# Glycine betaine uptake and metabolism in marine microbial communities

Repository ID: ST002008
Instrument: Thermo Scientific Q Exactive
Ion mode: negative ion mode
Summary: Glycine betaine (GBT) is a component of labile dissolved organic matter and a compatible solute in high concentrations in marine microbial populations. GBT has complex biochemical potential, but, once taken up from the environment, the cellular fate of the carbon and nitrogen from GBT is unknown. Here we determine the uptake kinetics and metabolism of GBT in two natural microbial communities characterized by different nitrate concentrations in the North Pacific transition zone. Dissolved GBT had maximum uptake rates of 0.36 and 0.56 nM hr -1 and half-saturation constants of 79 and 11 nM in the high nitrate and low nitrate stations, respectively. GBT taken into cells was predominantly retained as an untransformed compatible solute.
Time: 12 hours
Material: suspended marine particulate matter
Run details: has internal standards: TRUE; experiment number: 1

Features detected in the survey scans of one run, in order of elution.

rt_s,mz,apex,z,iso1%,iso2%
513,227.8465,1.0e5,-,-,-
513,162.8415,5.6e4,-,-,-
514,61.0367,8.3e4,-,-,-
516,60.9667,8.7e5,-,-,-
516,61.0174,4.5e5,-,-,-
516,193.0500,6.6e4,-,-,-
518,132.8667,8.7e5,-,-,-
518,246.0570,3.4e5,-,-,-
518,100.0028,9.1e4,-,-,-
518,152.0013,8.9e4,-,-,-
518,111.0551,6.6e4,-,-,-
518,96.0079,5.5e4,-,-,-
520,60.9828,7.2e5,-,-,-
520,61.0018,4.5e5,-,-,-
520,105.0445,1.8e5,-,-,-
520,146.0713,7.3e4,-,-,-
521,173.0458,6.4e4,-,-,-
522,129.8918,2.8e5,-,-,-
522,136.0119,1.3e5,-,-,-
523,150.0411,3.0e5,-,-,-
523,189.0154,2.8e5,-,-,-
523,182.8608,6.9e4,-,-,-
524,132.8667,7.6e5,-,-,-
524,60.9747,8.9e4,-,-,-
524,186.0181,8.8e4,-,-,-
524,151.0251,8.4e4,-,-,-
524,102.0547,8.4e4,-,-,-
524,169.0973,8.2e4,-,-,-
524,100.0517,5.9e4,-,-,-
525,61.0006,6.4e5,-,-,-
525,201.1126,2.3e5,-,-,-
525,60.9787,1.2e5,-,-,-
526,65.0133,3.8e5,-,-,-
526,191.0126,1.1e5,-,-,-
526,189.0774,1.0e5,-,-,-
526,72.0078,6.7e4,-,-,-
527,248.0530,1.5e5,-,-,-
527,94.9559,3.6e4,-,-,-
528,114.9350,2.3e5,-,-,-
528,61.0267,1.3e5,-,-,-
